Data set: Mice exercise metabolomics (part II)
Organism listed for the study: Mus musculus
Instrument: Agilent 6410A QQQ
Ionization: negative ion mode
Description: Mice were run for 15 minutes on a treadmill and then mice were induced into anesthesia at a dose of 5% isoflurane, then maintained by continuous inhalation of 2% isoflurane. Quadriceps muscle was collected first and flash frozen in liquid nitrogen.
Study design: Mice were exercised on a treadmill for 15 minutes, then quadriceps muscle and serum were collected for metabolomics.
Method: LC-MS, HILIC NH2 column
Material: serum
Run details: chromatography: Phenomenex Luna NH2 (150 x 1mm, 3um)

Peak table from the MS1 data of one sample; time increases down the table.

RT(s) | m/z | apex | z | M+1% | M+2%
71 | 274.054 | 1.8e3 | - | - | -
71 | 162.841 | 8.1e2 | - | - | -
72 | 234.923 | 1.0e3 | - | - | -
73 | 806.992 | 7.4e2 | - | - | -
76 | 235.185 | 8.6e2 | - | - | -
76 | 347.090 | 6.4e2 | - | - | -
77 | 329.092 | 7.3e2 | - | - | -
77 | 327.023 | 6.6e2 | - | - | -
78 | 248.044 | 1.6e3 | - | - | -
79 | 258.923 | 1.4e3 | - | - | -
79 | 194.908 | 9.2e2 | - | - | -
80 | 330.920 | 9.5e2 | - | - | -
80 | 194.911 | 8.6e2 | - | - | -
80 | 176.986 | 8.5e2 | - | - | -
81 | 417.073 | 1.5e3 | - | - | -
82 | 280.989 | 7.6e2 | - | - | -
83 | 233.926 | 7.5e2 | - | - | -
84 | 345.091 | 1.2e3 | - | - | -
86 | 347.096 | 7.3e2 | - | - | -
87 | 263.057 | 1.4e3 | - | - | -
87 | 330.976 | 7.8e2 | - | - | -
88 | 312.910 | 1.0e3 | - | - | -
89 | 276.052 | 7.2e2 | - | - | -
90 | 280.988 | 8.2e2 | - | - | -
90 | 271.158 | 6.5e2 | - | - | -
92 | 150.889 | 7.9e2 | - | - | -
93 | 208.073 | 1.8e3 | - | - | -
96 | 599.527 | 1.0e3 | 1 | 50 | 38
96 | 571.494 | 9.1e2 | - | - | -
96 | 225.079 | 9.0e2 | - | - | -
96 | 413.243 | 6.9e2 | - | - | -
97 | 437.290 | 1.4e3 | - | - | -
97 | 621.319 | 1.1e3 | - | - | -
97 | 585.346 | 7.3e2 | 1 | 52 | -
97 | 344.979 | 7.0e2 | - | - | -
98 | 230.988 | 1.0e3 | - | - | -
99 | 410.327 | 1.5e3 | - | - | -
99 | 451.291 | 1.0e3 | - | - | -
99 | 121.032 | 9.9e2 | - | - | -
99 | 403.314 | 8.6e2 | - | - | -
99 | 364.287 | 8.4e2 | - | - | -
99 | 280.984 | 8.2e2 | - | - | -
99 | 444.976 | 7.0e2 | - | - | -
99 | 380.976 | 6.7e2 | - | - | -
100 | 412.345 | 2.0e3 | - | - | -
100 | 352.323 | 1.9e3 | - | - | -
100 | 402.313 | 1.9e3 | - | - | -
100 | 426.360 | 1.8e3 | - | - | -
100 | 368.316 | 1.3e3 | - | - | -
100 | 431.270 | 8.7e2 | - | - | -
100 | 413.342 | 8.1e2 | - | - | -
100 | 388.820 | 6.7e2 | - | - | -
101 | 420.287 | 1.7e3 | - | - | -
101 | 334.313 | 1.5e3 | 1 | 35 | -
101 | 449.280 | 1.2e3 | - | - | -
101 | 284.270 | 1.1e3 | - | - | -
101 | 386.287 | 1.1e3 | - | - | -
101 | 268.801 | 6.7e2 | - | - | -
101 | 465.272 | 6.6e2 | - | - | -
102 | 436.290 | 1.1e3 | - | - | -
102 | 494.972 | 7.5e2 | - | - | -
104 | 177.041 | 1.0e3 | - | - | -
105 | 193.056 | 2.2e3 | - | - | -
105 | 502.249 | 8.0e2 | - | - | -
106 | 388.135 | 2.2e3 | - | - | -
106 | 316.066 | 1.5e3 | - | - | -
106 | 233.003 | 1.5e3 | - | - | -
106 | 263.059 | 1.3e3 | - | - | -
106 | 177.045 | 1.2e3 | - | - | -
106 | 333.109 | 9.7e2 | - | - | -
106 | 431.187 | 9.1e2 | - | - | -
106 | 250.984 | 8.6e2 | - | - | -
106 | 275.107 | 7.8e2 | - | - | -
106 | 691.352 | 7.8e2 | - | - | -
106 | 327.073 | 7.3e2 | - | - | -
107 | 276.054 | 1.6e3 | - | - | -
107 | 390.137 | 1.2e3 | - | - | -
107 | 389.125 | 1.2e3 | - | - | -
107 | 341.035 | 1.1e3 | - | - | -
107 | 515.277 | 9.1e2 | - | - | -
107 | 425.097 | 7.4e2 | - | - | -
107 | 505.267 | 7.1e2 | - | - | -
107 | 450.105 | 6.8e2 | - | - | -
107 | 417.188 | 6.8e2 | - | - | -
107 | 318.071 | 6.7e2 | - | - | -
108 | 327.019 | 1.9e3 | - | - | -
108 | 330.083 | 1.5e3 | - | - | -
108 | 288.072 | 1.4e3 | - | - | -
108 | 661.375 | 1.1e3 | - | - | -
108 | 253.019 | 1.1e3 | - | - | -
108 | 271.090 | 9.3e2 | - | - | -
108 | 486.253 | 9.2e2 | - | - | -
108 | 180.995 | 8.8e2 | - | - | -
108 | 372.135 | 8.6e2 | - | - | -
108 | 415.173 | 7.7e2 | - | - | -
108 | 531.283 | 6.9e2 | - | - | -
108 | 211.067 | 6.7e2 | - | - | -
108 | 477.274 | 6.7e2 | - | - | -
108 | 437.109 | 6.6e2 | - | - | -
109 | 327.024 | 2.0e3 | - | - | -
